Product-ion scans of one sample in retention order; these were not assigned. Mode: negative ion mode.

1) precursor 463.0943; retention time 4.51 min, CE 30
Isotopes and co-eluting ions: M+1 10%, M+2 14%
> 189.1030 100%
> 207.1015 57%
> 283.1244 22%

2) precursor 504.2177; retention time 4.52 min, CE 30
> 189.1025 100%
> 207.1176 16%
> 265.1226 62%
> 283.1267 89%
> 283.1393 70%
> 504.2138 24%

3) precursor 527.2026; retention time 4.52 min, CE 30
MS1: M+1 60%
> 186.5240 6%
> 187.1103 100%

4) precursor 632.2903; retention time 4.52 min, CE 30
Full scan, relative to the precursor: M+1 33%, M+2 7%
> 596.3662 100%
> 596.3995 22%

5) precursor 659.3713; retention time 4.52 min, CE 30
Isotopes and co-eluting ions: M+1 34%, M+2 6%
> 61.9897 92%
> 359.0072 100%
> 596.3734 74%

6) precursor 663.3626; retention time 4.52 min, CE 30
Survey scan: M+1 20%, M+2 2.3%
> 619.3433 84%
> 619.3593 55%
> 663.3605 100%

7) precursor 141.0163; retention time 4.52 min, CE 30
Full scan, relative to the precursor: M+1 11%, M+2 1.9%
> 59.0149 100%

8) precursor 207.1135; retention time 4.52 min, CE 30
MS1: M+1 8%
> 59.0121 100%

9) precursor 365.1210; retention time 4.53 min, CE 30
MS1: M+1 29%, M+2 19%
> 126.0180 51%
> 141.0087 32%
> 147.0924 15%
> 149.1063 11%
> 159.0931 15%
> 246.0848 100%
> 273.0722 20%
> 283.1157 20%
> 306.0981 32%

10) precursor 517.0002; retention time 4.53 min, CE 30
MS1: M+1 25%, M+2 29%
> 59.0169 15%
> 217.0023 100%
> 374.9760 38%
> 374.9938 85%

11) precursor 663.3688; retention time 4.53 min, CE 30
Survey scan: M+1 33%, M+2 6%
> 619.3386 53%
> 619.3601 33%
> 663.3649 100%

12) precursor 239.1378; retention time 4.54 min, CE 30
> 43.0198 5%
> 59.0135 100%
> 71.0104 13%
> 71.0157 19%
> 74.9918 13%
> 89.0220 32%
> 116.9647 28%
> 160.9535 94%
> 178.9636 20%
> 223.0305 33%

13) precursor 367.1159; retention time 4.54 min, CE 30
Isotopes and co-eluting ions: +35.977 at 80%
> 71.0145 26%
> 144.0305 38%
> 187.0444 57%
> 187.1060 100%

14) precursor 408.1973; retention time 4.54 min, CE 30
> 130.0879 15%
> 143.1167 8%
> 187.1105 100%

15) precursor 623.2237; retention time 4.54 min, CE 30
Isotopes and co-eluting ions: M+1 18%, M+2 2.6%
> 283.1318 100%

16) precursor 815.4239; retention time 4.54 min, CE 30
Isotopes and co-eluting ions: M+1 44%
> 397.1327 5%
> 559.1904 40%
> 577.2065 12%
> 815.4302 100%

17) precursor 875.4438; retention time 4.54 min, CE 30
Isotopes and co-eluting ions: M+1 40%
> 559.1830 25%
> 577.1973 5%
> 815.4267 100%

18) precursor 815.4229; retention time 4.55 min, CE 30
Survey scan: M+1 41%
> 397.1328 4%
> 559.1881 62%
> 577.1916 6%
> 577.2101 3%
> 653.3752 2%
> 815.4258 100%

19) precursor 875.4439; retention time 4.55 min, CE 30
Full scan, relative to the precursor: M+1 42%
> 559.1847 13%
> 577.2010 5%
> 815.4258 100%

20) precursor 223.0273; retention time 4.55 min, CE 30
> 59.0152 100%
> 60.0183 22%
> 90.9697 49%
> 116.9521 6%
> 206.9912 41%
> 221.2722 25%

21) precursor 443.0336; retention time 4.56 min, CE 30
> 59.0153 11%
> 159.0185 18%
> 201.0364 27%
> 301.0311 100%
> 383.0129 9%

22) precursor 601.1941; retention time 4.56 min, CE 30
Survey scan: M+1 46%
> 85.0320 5%
> 113.0237 25%
> 129.0162 12%
> 163.0639 20%
> 323.1017 10%
> 407.1264 27%
> 437.1233 55%
> 556.9831 100%

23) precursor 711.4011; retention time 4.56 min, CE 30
> 413.2363 4%
> 413.2562 13%
> 414.1596 7%
> 667.3759 2%
> 711.3979 100%

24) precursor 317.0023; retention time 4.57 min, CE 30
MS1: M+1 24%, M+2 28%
> 59.0138 29%
> 95.9753 3%
> 115.0154 7%
> 115.0248 9%
> 131.0011 4%
> 132.9800 5%
> 141.0018 11%
> 141.0117 5%
> 159.0137 100%
> 173.0047 6%
> 173.0207 8%
> 174.9868 4%
> 175.0245 6%
> 201.0294 5%
> 217.0013 41%
> 238.9717 5%
> 256.9756 19%
> 256.9868 10%
> 298.9978 17%

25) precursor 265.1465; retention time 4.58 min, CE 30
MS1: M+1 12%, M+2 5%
> 96.9606 100%
> 265.1447 18%

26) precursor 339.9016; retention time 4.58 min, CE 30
> 248.9660 100%

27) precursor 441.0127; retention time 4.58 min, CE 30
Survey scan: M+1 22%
> 201.0280 18%
> 217.0001 100%
> 323.0865 8%

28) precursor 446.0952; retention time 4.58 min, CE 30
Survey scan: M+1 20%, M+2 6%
> 61.9895 2%
> 130.0863 14%
> 288.0763 65%
> 446.0971 100%

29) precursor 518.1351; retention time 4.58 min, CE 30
> 61.9879 14%
> 217.0016 100%
> 218.0060 53%
> 360.0114 52%
> 375.9886 35%
> 474.2412 39%

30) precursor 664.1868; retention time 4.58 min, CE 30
> 61.9893 100%

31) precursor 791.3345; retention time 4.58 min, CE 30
> 761.3116 38%
> 791.3383 100%

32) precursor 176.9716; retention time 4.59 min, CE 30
> 59.0143 100%
> 73.0288 39%
> 75.0105 29%
> 76.9688 34%

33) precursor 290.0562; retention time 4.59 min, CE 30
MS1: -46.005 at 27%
> 46.9972 26%
> 47.0017 52%
> 59.0132 19%
> 175.0037 100%

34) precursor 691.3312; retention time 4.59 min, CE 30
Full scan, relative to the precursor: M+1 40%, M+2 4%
> 590.2732 28%
> 629.3292 15%
> 647.3040 100%
> 647.3481 7%
> 691.3358 49%

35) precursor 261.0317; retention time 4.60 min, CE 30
> 59.0151 30%
> 61.9877 44%
> 80.9184 32%
> 96.9593 43%
> 98.9493 16%
> 98.9577 43%
> 157.0158 70%
> 158.9853 100%
> 200.9919 45%
> 201.0073 90%

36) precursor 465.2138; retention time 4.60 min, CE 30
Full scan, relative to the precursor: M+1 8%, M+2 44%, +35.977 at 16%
> 46.9969 4%
> 145.0958 30%
> 189.0642 12%
> 212.0708 6%
> 231.1599 4%
> 260.0687 14%
> 260.0745 100%
> 306.0307 21%
> 307.0368 5%
> 319.1147 11%
> 465.2197 13%

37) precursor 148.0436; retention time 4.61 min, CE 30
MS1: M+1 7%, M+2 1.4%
> 46.9962 100%

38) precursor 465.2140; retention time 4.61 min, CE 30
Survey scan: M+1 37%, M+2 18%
> 145.0927 100%
> 212.0690 44%
> 260.0666 73%

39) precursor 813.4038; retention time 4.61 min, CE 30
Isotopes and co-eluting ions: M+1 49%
> 148.0438 100%
> 559.1913 49%

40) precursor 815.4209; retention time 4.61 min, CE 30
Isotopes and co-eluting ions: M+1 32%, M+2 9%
> 415.1315 2%
> 559.1812 44%
> 559.2892 6%
> 577.1557 6%
> 577.1872 12%
> 815.4247 100%

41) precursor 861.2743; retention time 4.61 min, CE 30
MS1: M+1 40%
> 730.1938 88%
> 730.2153 100%

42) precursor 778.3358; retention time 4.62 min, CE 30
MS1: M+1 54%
> 598.8399 13%
> 675.3138 100%
> 687.3132 21%
> 705.3147 65%
> 705.3517 19%
> 760.3233 18%
> 760.3350 7%

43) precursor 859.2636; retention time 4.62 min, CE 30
> 61.9896 6%
> 728.1859 41%
> 728.2137 100%
> 728.2355 15%
> 859.2526 24%

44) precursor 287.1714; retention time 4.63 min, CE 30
> 59.0143 12%
> 126.0481 72%
> 131.0806 55%
> 245.1471 100%

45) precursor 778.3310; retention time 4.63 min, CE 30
> 148.0445 8%
> 547.2396 15%
> 675.2930 100%
> 675.3444 6%
> 687.3036 28%
> 705.3137 17%
> 748.3308 6%

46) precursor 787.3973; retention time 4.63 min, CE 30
> 397.1324 4%
> 415.1391 5%
> 559.1865 64%
> 577.1937 14%
> 625.3416 15%
> 683.9434 6%
> 787.3965 100%

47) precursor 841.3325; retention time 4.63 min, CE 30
> 61.9862 5%
> 675.2842 10%
> 675.3407 17%
> 687.3257 7%
> 705.3238 34%
> 778.3292 100%
> 781.1634 4%
> 841.3269 65%

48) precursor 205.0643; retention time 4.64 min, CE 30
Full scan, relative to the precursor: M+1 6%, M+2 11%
> 46.9968 100%
> 59.0159 49%
> 61.9912 8%
> 99.0530 31%
> 113.0717 11%

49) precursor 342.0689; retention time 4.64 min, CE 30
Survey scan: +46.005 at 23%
> 59.0132 31%
> 156.0564 100%

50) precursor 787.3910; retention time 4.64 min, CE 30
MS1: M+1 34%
> 397.1285 7%
> 415.1420 6%
> 559.1883 84%
> 577.1935 21%
> 625.3481 6%
> 787.3942 100%

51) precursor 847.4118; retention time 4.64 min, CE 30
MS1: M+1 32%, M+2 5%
> 559.1848 17%
> 577.1990 4%
> 787.3936 100%

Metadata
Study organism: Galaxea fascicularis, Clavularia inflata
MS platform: ABI Sciex 6600 TripleTOF
Material: whole coral holobiont
Time: 72 h
Method: HILIC, negative mode
Treatment: heat stress (33 °C)
Sample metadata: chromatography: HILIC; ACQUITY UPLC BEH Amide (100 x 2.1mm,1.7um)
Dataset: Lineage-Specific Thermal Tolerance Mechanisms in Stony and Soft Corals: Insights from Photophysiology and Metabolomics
